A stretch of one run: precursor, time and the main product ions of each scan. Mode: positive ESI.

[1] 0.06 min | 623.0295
|m/z|Intensity|
|:-:|:-:|
|623.0334|10000|
|559.0057|1541|
|558.0175|3894|
|540.0091|5295|
|477.9838|5000|
|475.9952|2825|
|475.9600|1344|
|455.9794|1956|
|415.9774|929|
|413.9735|2114|
|411.9722|948|
|393.9719|3300|
|361.8797|1363|
|351.9590|889|
|333.9551|2036|
|331.9572|988|
|312.9370|1265|
|267.9549|1383|
|205.9830|1363|

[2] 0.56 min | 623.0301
|m/z|Intensity|
|:-:|:-:|
|623.0338|10000|
|558.0148|3522|
|541.0074|2559|
|540.0035|9096|
|527.7048|2229|
|496.0030|1958|
|477.9887|3041|
|475.9878|5602|
|455.9814|1987|
|415.9755|2198|
|393.9685|2530|
|352.9400|2559|
|352.4099|1958|
|351.9586|1295|
|349.9179|1987|
|331.9587|1536|
|308.9447|1897|
|306.9424|1928|
|286.9377|2168|
|225.9592|2048|
|115.0872|2048|

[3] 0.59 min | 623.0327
|m/z|Intensity|
|:-:|:-:|
|558.0122|3333|
|541.0024|2001|
|540.0071|10000|
|477.9865|2500|
|437.9962|2057|
|415.9651|1167|
|413.9744|1500|
|396.9664|1223|
|393.9687|2528|
|373.9713|1584|
|354.9459|1890|
|323.0712|1834|
|301.1678|1806|
|288.9913|2946|
|230.0140|1834|

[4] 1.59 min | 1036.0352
|m/z|Intensity|
|:-:|:-:|
|946.0168|1475|
|945.6864|513|
|945.0067|2286|
|944.1649|598|
|943.9919|10000|
|939.9916|1517|
|921.9867|1025|
|884.5693|833|
|852.4909|1111|
|651.2450|662|
|650.7581|876|
|609.2128|1047|
|370.2318|1089|
|115.0393|1025|
|102.9725|919|

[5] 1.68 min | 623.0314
|m/z|Intensity|
|:-:|:-:|
|623.0334|7511|
|588.9344|1405|
|560.4495|1784|
|558.0057|4106|
|544.6564|1432|
|540.0049|10000|
|539.8655|1567|
|531.0066|1513|
|519.9885|1486|
|485.4850|1540|
|477.9866|5999|
|475.9954|1946|
|469.1111|1513|
|458.0034|1486|
|455.9916|2135|
|452.9822|1594|
|451.1268|1486|
|448.0668|1486|
|438.0918|1486|
|415.9652|1513|
|413.9759|2945|
|400.9567|1405|
|393.9687|2595|
|353.9601|1918|
|332.9677|1540|
|331.9760|1405|
|291.9392|1432|
|287.9688|1513|
|286.9341|1594|
|269.9386|1594|
|252.9367|1432|
|234.9360|1675|
|185.9488|1378|
|127.0047|1378|
|125.9942|1378|
|101.0511|1757|

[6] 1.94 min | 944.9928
|m/z|Intensity|
|:-:|:-:|
|944.9960|6511|
|872.6614|3635|
|810.8527|4090|
|800.9098|4848|
|793.9101|7117|
|778.9761|5906|
|754.6742|5605|
|744.9039|5453|
|734.8632|5453|
|716.5230|10000|
|700.7122|4090|
|695.6750|5605|
|679.8640|5000|
|679.8277|4090|
|588.8287|5148|
|562.8101|3787|
|528.5591|5605|
|508.6870|5605|
|507.5265|6664|
|430.7340|5148|
|133.9844|7269|

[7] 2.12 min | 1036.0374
|m/z|Intensity|
|:-:|:-:|
|996.7277|828|
|986.0438|868|
|960.3405|631|
|948.1394|454|
|946.5731|533|
|946.0060|750|
|945.0570|730|
|944.9926|4121|
|944.2200|513|
|944.1772|710|
|944.1220|454|
|943.9938|10000|
|943.6031|947|
|922.0266|887|
|855.6164|789|
|854.1924|710|
|849.6147|750|
|843.8940|769|
|820.5267|592|
|789.6982|612|
|773.3937|730|
|736.7018|612|
|716.7039|651|
|676.8094|769|
|544.4434|1006|
|414.2726|1065|
|351.0940|612|
|135.0010|1164|
|116.0402|1006|
|115.0376|3569|

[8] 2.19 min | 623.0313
|m/z|Intensity|
|:-:|:-:|
|623.0330|10000|
|620.7233|1815|
|559.0172|3313|
|558.0172|3408|
|542.0204|1974|
|541.0099|2230|
|540.0674|2006|
|540.0038|9811|
|516.9518|1657|
|488.0357|1815|
|479.0010|2421|
|477.9828|3376|
|455.9842|2485|
|417.0042|2103|
|415.9684|3058|
|411.9698|2262|
|393.9619|3217|
|360.0260|1783|
|348.9631|1624|
|338.8261|1751|
|333.9517|1720|
|332.9354|1624|
|331.9501|4395|
|315.7426|1720|
|291.9565|1624|
|291.9319|1815|
|290.9553|1912|
|290.0203|2133|
|286.8839|1720|
|269.9306|2006|
|248.8250|1624|
|228.9662|2071|
|206.9629|2006|
|204.9714|1815|
|182.9711|1657|
|103.0048|1912|

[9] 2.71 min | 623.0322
|m/z|Intensity|
|:-:|:-:|
|623.0308|10000|
|602.0115|2375|
|559.0128|1378|
|558.0146|4428|
|541.0607|1818|
|541.0048|2199|
|540.0076|6156|
|520.8272|1818|
|494.0168|1524|
|477.9935|2169|
|476.9926|1583|
|475.9882|1701|
|467.6741|2169|
|455.9888|2463|
|416.9613|1466|
|415.9801|2140|
|413.9948|2639|
|399.1118|1671|
|394.0173|1936|
|393.9783|2316|
|388.9986|1759|
|376.0295|1730|
|373.0443|1378|
|372.9637|1495|
|350.0367|1642|
|349.9660|1759|
|331.9528|1466|
|290.9279|2228|
|287.9417|1378|
|267.9158|1407|
|250.9142|1524|
|184.0157|1759|
|182.9736|1554|
|127.0921|1524|
|125.9919|1524|
|104.0544|2022|

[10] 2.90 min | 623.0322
|m/z|Intensity|
|:-:|:-:|
|623.0281|9847|
|558.0063|5261|
|540.0736|3382|
|540.0034|10000|
|480.9212|1805|
|477.9883|1842|
|456.9850|2142|
|455.9886|3720|
|452.2212|2706|
|446.9442|1805|
|415.9793|2931|
|396.9626|2781|
|395.9516|2630|
|373.9677|3760|
|352.2010|1842|
|351.9586|1917|
|331.9552|2706|
|326.0687|2254|
|292.9217|2330|
|291.0196|1842|
|289.9456|1805|
|270.9373|2029|
|207.0887|1880|
|203.0608|1992|
|201.0095|1805|
|195.9547|2179|
|190.0918|2104|
|187.0673|2368|
|186.9667|2669|
|183.1216|2744|
|172.1077|2179|
|159.0875|3006|
|146.0648|1805|
|141.0067|2254|
|134.9964|1917|
|116.0745|1917|

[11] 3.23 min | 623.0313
|m/z|Intensity|
|:-:|:-:|
|623.0358|8051|
|558.0201|3561|
|541.0007|3365|
|540.0056|10000|
|537.9925|2683|
|477.9929|9560|
|475.9901|2587|
|475.0155|2634|
|458.0099|3074|
|455.9842|2587|
|455.8216|2928|
|434.9773|3511|
|421.2854|3220|
|417.9790|3170|
|416.9514|3610|
|413.9763|3316|
|394.0296|2634|
|393.9724|4342|
|331.9479|3220|
|329.9636|3024|
|326.0330|2537|
|324.9177|2779|
|310.3370|2829|
|305.0926|2878|
|299.9721|2634|
|291.9424|3074|
|269.9372|2587|
|266.8272|2732|
|248.2327|2975|
|246.8816|2537|
|237.0646|3365|
|230.0986|2829|
|221.1180|2587|
|210.0024|2488|
|184.9447|2779|
|169.0573|3024|

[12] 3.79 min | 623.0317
|m/z|Intensity|
|:-:|:-:|
|623.0288|8450|
|558.0184|3705|
|540.0041|10000|
|477.9909|4854|
|476.0728|1493|
|476.0294|2267|
|466.2911|1653|
|456.9910|1627|
|456.0017|3146|
|433.9907|2614|
|415.9677|1866|
|413.9814|1787|
|394.9780|1493|
|394.9492|1493|
|393.9702|3306|
|391.9801|1627|
|372.9638|1573|
|353.9546|1787|
|352.9324|2533|
|349.9587|1653|
|333.9498|1573|
|331.9588|1627|
|321.8611|1600|
|288.9327|1573|
|274.9503|1573|
|270.9503|1493|
|248.0509|1493|
|227.0061|1547|
|208.0026|1787|
|194.9958|1573|
|186.9857|1493|
|182.0445|1573|
|173.1288|1814|
|143.1247|1680|
|130.0674|1974|
|70.0862|1600|

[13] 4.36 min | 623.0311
|m/z|Intensity|
|:-:|:-:|
|623.0312|7157|
|559.0267|1574|
|558.0208|2403|
|551.9317|1602|
|541.9878|1685|
|540.0047|10000|
|539.8981|1547|
|527.0976|1712|
|504.2179|1740|
|477.9962|2542|
|475.9885|3259|
|455.9877|3232|
|415.9863|1547|
|413.8033|2321|
|413.2212|1519|
|394.9651|2182|
|394.0333|1629|
|393.9786|2072|
|358.9705|1574|
|345.0637|1602|
|331.9530|2072|
|323.9436|1989|
|310.9429|1629|
|289.9374|1492|
|274.9273|1464|
|269.9353|2403|
|245.9453|1851|
|245.0764|1519|
|232.9840|2045|
|218.0662|2045|
|212.0744|1851|
|209.0413|2238|
|189.0244|1740|
|164.9293|1519|
|129.1057|1933|
|116.0723|2182|

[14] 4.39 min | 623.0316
|m/z|Intensity|
|:-:|:-:|
|623.0277|10000|
|558.0190|3152|
|540.0021|9598|
|527.1434|2454|
|524.1309|2199|
|493.9952|2052|
|478.9878|2199|
|477.9921|5351|
|476.0209|2126|
|475.9858|4544|
|455.9924|2381|
|427.1029|2235|
|415.9628|1942|
|404.9112|2199|
|393.9867|2161|
|379.0580|1979|
|376.0260|2126|
|366.2019|2272|
|351.9512|2272|
|329.9634|2308|
|320.0763|5058|
|292.0209|2529|
|274.9337|2052|
|270.9799|2088|
|269.9371|2199|
|261.1076|1906|
|241.1927|2015|
|236.0495|2015|
|229.9930|1979|
|228.9060|2199|
|225.0458|2272|
|178.9813|2529|
|155.8548|2235|
|138.0553|1979|
|133.9729|2052|
|132.9900|2857|

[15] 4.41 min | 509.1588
|m/z|Intensity|
|:-:|:-:|
|419.2276|611|
|417.1463|611|
|417.1139|1154|
|416.2699|665|
|415.2890|597|
|401.9091|732|
|399.0211|732|
|393.0084|746|
|385.2406|665|
|361.0699|1167|
|350.0967|706|
|338.1058|597|
|321.0987|1045|
|320.0816|3120|
|305.1239|651|
|298.0267|597|
|266.0598|719|
|264.0534|2347|
|263.9582|624|
|249.1858|679|
|247.0504|1384|
|246.0453|10000|
|235.0398|787|
|234.0513|909|
|229.0387|719|
|228.0331|5835|
|221.0323|583|
|219.9903|651|
|202.1131|638|
|195.0405|787|
|174.0745|651|
|164.9830|828|
|160.9912|706|
|112.0706|706|
|105.0708|692|
|104.9119|624|

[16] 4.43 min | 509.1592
|m/z|Intensity|
|:-:|:-:|
|419.1136|1002|
|418.1213|735|
|417.1052|2896|
|416.9596|704|
|360.9999|1033|
|351.2469|939|
|336.2552|892|
|326.0103|782|
|323.2180|751|
|320.0797|6353|
|319.1106|829|
|311.2166|735|
|308.7632|688|
|283.0486|735|
|269.0235|720|
|265.0613|1283|
|264.0925|1299|
|264.0526|5352|
|252.0778|720|
|247.0481|1111|
|246.0455|10000|
|232.0416|908|
|229.0320|1487|
|228.9813|861|
|228.0330|7842|
|212.0729|1002|
|168.8997|751|
|160.0921|970|
|160.0446|970|
|157.0857|986|
|153.0608|970|
|149.0760|767|
|139.1130|845|
|91.9026|767|
|91.0831|876|
|55.0492|892|

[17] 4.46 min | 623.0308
|m/z|Intensity|
|:-:|:-:|
|623.0300|10000|
|619.3372|2158|
|576.3304|2086|
|558.0079|4782|
|541.0074|3595|
|540.0628|2733|
|540.0051|2984|
|496.9997|2014|
|479.0010|2481|
|476.9962|1978|
|475.9885|2122|
|455.9859|3237|
|439.0867|1978|
|436.1056|2122|
|415.9686|2158|
|413.9861|2266|
|412.1190|2769|
|393.9754|4316|
|392.1654|1978|
|376.4309|3272|
|351.9633|2445|
|343.9939|2158|
|342.1162|2481|
|310.9536|1942|
|290.9384|2266|
|269.0756|2266|
|258.0236|2014|
|244.0289|2266|
|234.0542|4567|
|221.1150|2158|
|215.0327|2122|
|214.1040|2049|
|204.9745|2266|
|186.9124|1942|
|149.1658|1978|
|123.1457|1942|

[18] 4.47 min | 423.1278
|m/z|Intensity|
|:-:|:-:|
|405.1154|851|
|396.1514|453|
|381.2518|544|
|329.1270|942|
|323.1643|1014|
|317.1818|634|
|311.2762|761|
|304.1039|960|
|299.1945|1033|
|280.1897|779|
|280.0233|598|
|244.0196|616|
|242.1600|761|
|241.0601|1033|
|237.0677|1576|
|235.1038|1014|
|235.0552|1866|
|235.0154|1033|
|234.0521|10000|
|233.1177|887|
|233.0692|870|
|216.0777|743|
|199.1286|670|
|193.1158|870|
|191.0661|724|
|173.0740|1051|
|137.1320|580|
|131.0714|1305|
|122.1067|670|
|106.0716|1340|

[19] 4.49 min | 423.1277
|m/z|Intensity|
|:-:|:-:|
|420.2702|925|
|368.2268|454|
|349.0523|995|
|332.1017|524|
|331.1244|558|
|315.0754|733|
|308.1174|593|
|292.0788|1187|
|290.0779|541|
|274.0646|646|
|251.1665|803|
|246.0391|1012|
|242.9960|837|
|237.1442|1030|
|237.0494|855|
|235.1282|837|
|235.0511|1815|
|234.0506|10000|
|233.1026|925|
|229.0325|715|
|228.0382|977|
|223.1504|977|
|219.0538|890|
|212.0729|837|
|198.9912|890|
|197.1169|890|
|195.0321|646|
|193.0855|786|
|160.0367|628|
|146.0937|611|
|140.0712|995|
|137.0040|1012|
|121.0656|1361|
|107.0648|1047|

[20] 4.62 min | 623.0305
|m/z|Intensity|
|:-:|:-:|
|623.0265|7671|
|573.8850|2218|
|558.0162|4025|
|541.0075|2896|
|540.0088|10000|
|520.0388|2068|
|478.9861|1805|
|477.9912|6354|
|477.3927|2445|
|475.9917|3496|
|456.0042|1805|
|455.9745|1805|
|426.9104|2030|
|415.2605|1993|
|412.3128|1880|
|411.0988|1993|
|393.9711|2180|
|389.9720|1880|
|376.1226|1729|
|373.9499|2105|
|354.0390|1955|
|348.6810|1880|
|335.9855|2670|
|331.9599|2295|
|298.1949|2143|
|292.9287|2482|
|281.0622|2105|
|246.9230|1993|
|240.9490|1955|
|222.9247|1955|
|206.8286|2445|
|205.9832|2482|
|200.9025|2257|
|136.0308|2105|
|131.0077|1843|
|83.0902|2068|

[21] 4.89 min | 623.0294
|m/z|Intensity|
|:-:|:-:|
|623.0297|10000|
|620.2975|1395|
|612.4901|1599|
|558.0131|5378|
|541.0260|1367|
|540.0042|7178|
|539.6398|1454|
|539.4320|1628|
|528.9844|1483|
|512.1857|1658|
|498.9872|1424|
|488.1895|1861|
|477.9844|4943|
|456.8748|1367|
|438.9372|1483|
|433.9746|1424|
|421.0489|1424|
|414.2849|1540|
|413.9572|1367|
|395.9457|1367|
|395.1155|1454|
|393.9692|3255|
|375.7718|2471|
|353.9605|1454|
|353.1494|1570|
|342.1053|1308|
|333.0041|1628|
|332.9318|1831|
|331.9641|1483|
|288.9995|1308|
|288.9279|1308|
|270.9766|1454|
|241.9436|1454|
|228.9777|1279|
|212.1105|1890|
|175.0304|1570|

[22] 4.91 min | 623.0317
|m/z|Intensity|
|:-:|:-:|
|623.0313|10000|
|602.0121|2489|
|597.8735|2393|
|558.0158|3944|
|542.0064|3615|
|540.9946|2535|
|540.0011|8027|
|523.3121|2583|
|509.1578|2441|
|493.0016|2254|
|478.9747|2583|
|477.9995|2628|
|475.9905|3145|
|473.7295|2535|
|469.9471|3193|
|457.9910|2535|
|455.9766|3473|
|434.9979|2348|
|418.0723|2348|
|417.9788|2254|
|417.4060|2348|
|394.7321|3473|
|386.1969|2770|
|384.7879|3005|
|373.2289|3051|
|367.1479|2393|
|353.9473|2912|
|351.9661|2912|
|333.9516|2816|
|302.0827|3145|
|291.1757|3051|
|266.9278|2722|
|202.1045|2676|
|187.0401|2348|
|123.8724|2816|
|108.8450|2206|

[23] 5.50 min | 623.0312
|m/z|Intensity|
|:-:|:-:|
|623.0367|10000|
|621.4113|3333|
|602.0316|2139|
|558.0140|4198|
|540.0021|8069|
|535.1190|2263|
|519.9996|1976|
|511.4659|1934|
|511.0209|2305|
|486.1359|2510|
|478.9831|2057|
|475.9851|4856|
|475.3143|2139|
|457.9830|3250|
|425.1497|1976|
|416.2331|2263|
|415.9781|3457|
|413.9850|2263|
|404.9032|2428|
|365.2687|1894|
|340.1922|2593|
|331.9619|1934|
|310.9324|2099|
|307.2559|2099|
|295.1851|2181|
|293.0646|2799|
|272.9796|1976|
|269.9381|3621|
|253.8956|3170|
|250.8074|1894|
|214.1709|1894|
|204.0562|2139|
|186.9667|2099|
|174.9751|2305|
|127.0406|2428|
|105.9855|1894|

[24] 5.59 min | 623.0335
|m/z|Intensity|
|:-:|:-:|
|623.0369|5227|
|621.4193|10000|
|580.3318|890|
|577.7679|1079|
|565.0668|1212|
|558.0255|1288|
|557.3298|1136|
|541.1324|1060|
|541.0122|1553|
|540.0019|3239|
|502.0959|928|
|495.9901|909|
|477.9886|2045|
|458.9762|1042|
|457.9767|947|
|455.9929|1155|
|446.2473|928|
|439.4955|1079|
|415.0217|1383|
|413.0599|890|
|411.1639|984|
|409.1593|2915|
|391.0091|909|
|353.9541|1193|
|353.0001|928|
|349.9554|1117|
|333.9446|2708|
|331.0991|1079|
|292.9287|1136|
|290.9283|1023|
|234.1265|1042|
|228.9032|1212|
|204.1075|1098|
|202.1216|909|
|173.0793|1136|
|125.9921|1288|

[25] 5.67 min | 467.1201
|m/z|Intensity|
|:-:|:-:|
|465.3219|717|
|452.1749|916|
|417.2559|618|
|412.4864|757|
|411.1792|797|
|410.1629|3745|
|409.2469|578|
|409.1634|10000|
|409.0458|717|
|407.1103|837|
|376.2189|1155|
|373.0409|916|
|372.2198|578|
|346.0728|976|
|342.2008|916|
|320.2977|777|
|317.7343|1215|
|314.9624|876|
|313.2820|518|
|306.2082|956|
|305.1968|1036|
|287.2140|1176|
|277.1468|717|
|252.0083|498|
|251.9263|797|
|218.9184|578|
|202.1131|737|
|195.0599|876|
|192.0428|1116|
|185.0744|797|
|173.0688|897|
|133.0657|856|
|121.1028|1215|
|113.0238|1036|
|84.0788|1155|

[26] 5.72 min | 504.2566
|m/z|Intensity|
|:-:|:-:|
|441.2892|708|
|416.2212|761|
|412.1796|743|
|411.1592|867|
|410.1675|6230|
|409.1614|10000|
|409.0177|850|
|408.8971|655|
|406.0201|673|
|404.1118|726|
|395.1708|938|
|357.1765|726|
|353.0897|602|
|353.0134|832|
|342.9183|920|
|339.2178|814|
|333.1676|726|
|320.8245|1398|
|298.9024|637|
|296.9947|779|
|291.1080|602|
|284.1834|761|
|273.0060|903|
|267.1261|708|
|228.9723|1027|
|222.0679|814|
|210.8906|797|
|207.1203|1062|
|206.0860|743|
|204.0876|974|
|188.9617|938|
|161.0568|920|
|132.0861|761|
|131.0054|938|
|117.1112|1186|
|80.9480|885|

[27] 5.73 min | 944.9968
|m/z|Intensity|
|:-:|:-:|
|945.0013|10000|
|939.4246|4811|
|878.9319|4683|
|821.9619|5950|
|818.2617|5697|
|809.5001|4683|
|773.0009|5825|
|766.9280|6712|
|763.8209|4939|
|762.0913|6331|
|754.9578|5064|
|752.5783|5064|
|714.9910|5569|
|699.8229|5192|
|652.1581|5317|
|635.3184|4939|
|617.2016|4683|
|614.9321|6331|
|528.3441|5317|
|525.0504|6836|
|520.1835|5317|
|494.3087|7594|
|479.9277|8484|
|448.2184|5064|
|437.1022|5445|
|411.8202|4683|
|409.1612|5950|
|366.1201|5825|
|356.6880|4939|
|279.1224|5569|
|204.0846|7594|
|195.0764|6331|
|187.1189|7722|
|168.0687|5445|
|115.0338|5192|
|45.0493|4683|

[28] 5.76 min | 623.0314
|m/z|Intensity|
|:-:|:-:|
|623.0320|10000|
|620.3959|3333|
|619.4052|4126|
|602.0264|5501|
|577.2513|2591|
|558.0181|4654|
|554.3439|2750|
|540.9954|4336|
|540.0007|8672|
|477.9909|4126|
|475.9881|6244|
|474.9934|2591|
|457.9871|5290|
|427.2711|2750|
|415.9649|2540|
|410.1598|3227|
|393.9659|3492|
|380.1190|3174|
|364.9115|2591|
|351.9616|2645|
|331.9530|3174|
|302.8397|2804|
|290.9348|3227|
|290.0117|2963|
|288.9918|2540|
|287.9520|3333|
|265.2707|3279|
|255.0720|2486|
|232.9142|3015|
|191.9544|2591|
|186.0274|2591|
|171.0063|3543|
|167.9398|2591|
|159.0624|2591|
|145.0192|3543|
|115.1575|3279|

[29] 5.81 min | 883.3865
|m/z|Intensity|
|:-:|:-:|
|772.8248|397|
|715.3425|406|
|652.8798|380|
|570.0580|431|
|562.8716|423|
|559.8433|448|
|492.9798|431|
|474.9939|431|
|469.1547|558|
|456.9045|397|
|455.1958|1885|
|454.2344|406|
|454.1889|3186|
|453.8123|482|
|453.3203|389|
|453.1859|10000|
|453.1434|549|
|452.9487|389|
|390.0113|533|
|373.1754|431|
|371.7866|431|
|341.1353|414|
|298.1326|558|
|297.1333|693|
|286.0160|380|
|283.0272|490|
|262.1591|583|
|243.1541|414|
|226.0789|465|
|221.0057|414|
|208.9636|448|
|204.0819|448|
|199.1090|448|
|167.0242|473|
|133.0611|507|
|130.1015|541|

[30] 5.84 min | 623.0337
|m/z|Intensity|
|:-:|:-:|
|623.0294|10000|
|615.5291|1477|
|565.0193|1529|
|558.0146|4690|
|541.0065|2151|
|540.0005|4017|
|521.3450|1581|
|510.3069|1425|
|477.9809|4327|
|477.0712|1944|
|465.8795|1529|
|456.6835|1555|
|453.1931|2644|
|415.9703|3499|
|413.9737|2746|
|409.1664|1373|
|408.3063|1555|
|377.0406|1736|
|374.0013|1606|
|354.9409|1685|
|351.9587|1399|
|350.9712|1658|
|343.1391|1399|
|335.2607|1503|
|312.9934|1373|
|309.9554|1710|
|291.9357|1606|
|287.9387|1373|
|283.2893|1710|
|247.9853|1477|
|234.1325|1425|
|222.1033|1685|
|191.9573|1581|
|184.1076|1555|
|182.1278|1348|
|151.0117|1606|

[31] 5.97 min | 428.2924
|m/z|Intensity|
|:-:|:-:|
|407.2426|1250|
|389.0303|928|
|382.2382|776|
|373.2750|833|
|339.9540|814|
|339.1188|776|
|334.9622|909|
|331.2255|966|
|329.2315|966|
|313.2642|814|
|312.9547|757|
|303.2412|1136|
|300.8644|795|
|298.0815|852|
|290.8027|1212|
|280.8954|909|
|279.1210|701|
|276.8291|833|
|243.1137|833|
|242.3023|776|
|239.1503|739|
|237.1319|1136|
|226.9314|833|
|223.1800|795|
|187.2087|985|
|185.0149|1136|
|174.0534|1231|
|153.0902|776|
|134.0719|928|
|133.0658|10000|
|123.0420|966|
|119.0856|1326|
|115.0339|1459|
|108.0976|871|
|102.0748|682|
|65.0930|1174|

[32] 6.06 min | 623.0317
|m/z|Intensity|
|:-:|:-:|
|623.0280|10000|
|621.4173|2500|
|602.0469|1928|
|558.0141|3496|
|550.2946|1416|
|541.0013|2260|
|540.0026|5606|
|520.4700|1748|
|511.9657|1477|
|510.1816|1748|
|489.3500|1507|
|475.9914|2079|
|468.5481|1778|
|455.9906|2412|
|418.9878|1627|
|415.9803|2741|
|413.9958|1446|
|413.9535|1386|
|411.9741|1898|
|409.1760|1507|
|393.9670|1808|
|393.3042|1687|
|391.9768|1566|
|339.1888|1808|
|331.9680|1687|
|324.2375|1416|
|315.2273|1477|
|310.9994|1959|
|229.9149|1386|
|210.0544|1537|
|185.0340|1566|
|169.1298|1507|
|158.0189|1537|
|145.0841|1386|
|141.0730|2169|
|130.0472|1778|

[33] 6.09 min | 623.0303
|m/z|Intensity|
|:-:|:-:|
|623.0272|10000|
|558.0151|3999|
|552.1937|2382|
|540.0036|7277|
|488.9981|2127|
|480.9696|2170|
|477.9877|2510|
|475.9943|2808|
|467.0990|2510|
|458.8868|2170|
|453.1901|2170|
|438.2186|2552|
|437.3396|2297|
|437.2356|1999|
|437.1916|7192|
|417.9709|2297|
|415.9698|2212|
|413.9737|4339|
|403.2213|2170|
|395.9788|2127|
|394.9615|2638|
|375.1441|2042|
|354.9355|2425|
|353.9568|2127|
|333.2402|2510|
|292.9185|2467|
|290.9317|2255|
|284.1767|2595|
|258.7363|2127|
|219.7899|2085|
|217.0812|2723|
|210.1264|2680|
|210.1033|1999|
|207.1060|2085|
|131.0009|2510|
|115.0446|1957|

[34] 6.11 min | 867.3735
|m/z|Intensity|
|:-:|:-:|
|456.1742|480|
|455.1705|614|
|454.1690|3262|
|453.2350|410|
|453.1685|10000|
|438.1961|331|
|437.1926|1353|

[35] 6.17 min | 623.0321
|m/z|Intensity|
|:-:|:-:|
|623.0346|8133|
|621.4251|4218|
|620.3224|3494|
|618.2546|3676|
|612.2443|3736|
|558.0067|6806|
|540.0039|10000|
|517.9965|4036|
|512.9554|3433|
|478.0201|4036|
|478.0121|3915|
|477.9848|5545|
|471.4870|3797|
|437.1941|7109|
|434.9525|3976|
|397.2046|3254|
|393.9770|3073|
|373.9669|3433|
|371.9898|3194|
|351.9663|4278|
|332.9210|3857|
|326.1408|3315|
|324.1400|3857|
|307.9530|3133|
|282.1430|4218|
|274.9836|3073|
|274.9308|3915|
|267.9552|4097|
|253.1931|3433|
|227.9928|3615|
|180.1028|3736|
|155.0322|3976|
|149.1756|4036|
|149.0589|3194|
|147.0154|4397|
|123.1170|3857|

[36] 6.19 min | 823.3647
|m/z|Intensity|
|:-:|:-:|
|788.5930|884|
|768.6033|1157|
|765.9823|1111|
|763.6020|1224|
|751.1348|930|
|716.9705|1315|
|701.0178|862|
|693.1349|907|
|693.0826|1202|
|629.0167|1315|
|600.0291|1043|
|587.3781|1428|
|532.9008|1066|
|512.3028|1043|
|497.2614|1565|
|453.1647|1338|
|439.1991|1202|
|438.2014|1837|
|437.1933|10000|
|436.9240|816|
|418.0766|907|
|416.2212|1157|
|397.2403|1587|
|385.2797|816|
|380.8639|1134|
|366.3183|930|
|313.2679|930|
|278.0909|1066|
|276.1352|816|
|271.1339|998|
|239.1228|1021|
|233.9349|1202|
|184.0738|1247|
|151.0045|1179|
|146.1033|1043|
|104.0565|1520|

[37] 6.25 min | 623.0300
|m/z|Intensity|
|:-:|:-:|
|623.0320|7972|
|621.4369|3448|
|619.4860|2111|
|605.3630|1896|
|585.7557|2241|
|558.0154|5386|
|541.0049|2715|
|540.0057|10000|
|500.4626|2111|
|477.9862|8148|
|475.9832|2026|
|455.9903|3749|
|437.1858|1983|
|413.9757|2889|
|403.8163|2930|
|397.1809|1896|
|393.9659|3578|
|391.9688|2457|
|387.1588|2630|
|386.9202|2155|
|384.9754|2111|
|371.9783|2457|
|366.2118|1896|
|334.9298|2111|
|329.9644|2457|
|321.2413|2457|
|296.1698|1896|
|291.9362|3018|
|288.9246|2630|
|237.1596|3018|
|223.8994|1983|
|212.9104|2630|
|209.9535|2284|
|204.0507|2586|
|195.0377|2889|
|155.0321|2370|

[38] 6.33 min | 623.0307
|m/z|Intensity|
|:-:|:-:|
|623.0309|9885|
|620.3174|3678|
|561.6791|2874|
|558.0185|5172|
|540.0049|10000|
|539.4506|3621|
|504.2585|3391|
|501.1787|3161|
|497.7314|3046|
|479.0272|2874|
|478.0024|7181|
|475.9977|3333|
|455.9890|3046|
|415.9722|3736|
|415.3214|3793|
|411.9819|3046|
|395.9655|4023|
|394.0415|5342|
|333.9445|2874|
|331.0014|3161|
|329.9580|2874|
|309.9573|2989|
|289.9543|3448|
|283.0185|6952|
|245.9362|2989|
|229.9690|2874|
|187.9957|3103|
|185.9815|2989|
|176.0681|4023|
|163.9506|3391|
|149.0324|3506|
|133.1001|4253|
|130.1083|3103|
|129.1081|3736|
|105.0036|4195|
|96.9240|2931|

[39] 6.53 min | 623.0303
|m/z|Intensity|
|:-:|:-:|
|623.0349|6667|
|621.3952|2014|
|560.7794|1869|
|558.0157|3333|
|540.0012|10000|
|515.1319|1869|
|507.2504|2636|
|499.0669|1869|
|488.9099|1905|
|477.9872|3150|
|475.9859|3150|
|471.9142|2930|
|458.0013|2014|
|455.9913|1905|
|413.9814|2235|
|394.9771|1978|
|393.9500|1941|
|381.8302|2161|
|351.9562|3296|
|339.2899|2784|
|307.9463|2161|
|307.2212|1941|
|302.2279|2124|
|301.1735|2088|
|290.9858|2636|
|289.9796|2711|
|268.9843|2124|
|242.7543|2235|
|232.9204|2197|
|167.9992|1905|
|166.9753|2014|
|162.0067|1978|
|160.0367|2271|
|155.0122|2601|
|133.1001|1941|
|81.0732|1869|

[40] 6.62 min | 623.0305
|m/z|Intensity|
|:-:|:-:|
|623.0331|10000|
|620.8922|1660|
|602.0062|1868|
|559.0021|1557|
|558.0098|1592|
|541.0115|3045|
|539.9990|6572|
|533.0250|1833|
|508.2349|1799|
|492.2301|1765|
|487.0442|2214|
|479.0027|1938|
|477.9884|3184|
|455.9874|2734|
|443.1748|1660|
|423.2097|1730|
|393.9706|3286|
|374.0055|1868|
|372.3006|1695|
|353.9482|1868|
|340.2880|1626|
|337.3754|2111|
|336.9593|1868|
|331.9557|3114|
|315.1779|1833|
|314.0461|1973|
|304.9193|1592|
|296.9846|2249|
|248.9801|2387|
|247.9699|1695|
|210.9283|2214|
|175.0410|2179|
|149.0397|1903|
|131.0078|2456|
|115.0788|1695|
|53.0082|2422|

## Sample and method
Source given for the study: Homo sapiens
MS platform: maXis
Preparation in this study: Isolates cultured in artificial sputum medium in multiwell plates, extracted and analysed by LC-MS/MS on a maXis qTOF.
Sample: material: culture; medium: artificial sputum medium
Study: CF Strains ASM Media
Tags: Cystic Fibrosis, isolates, pathogen
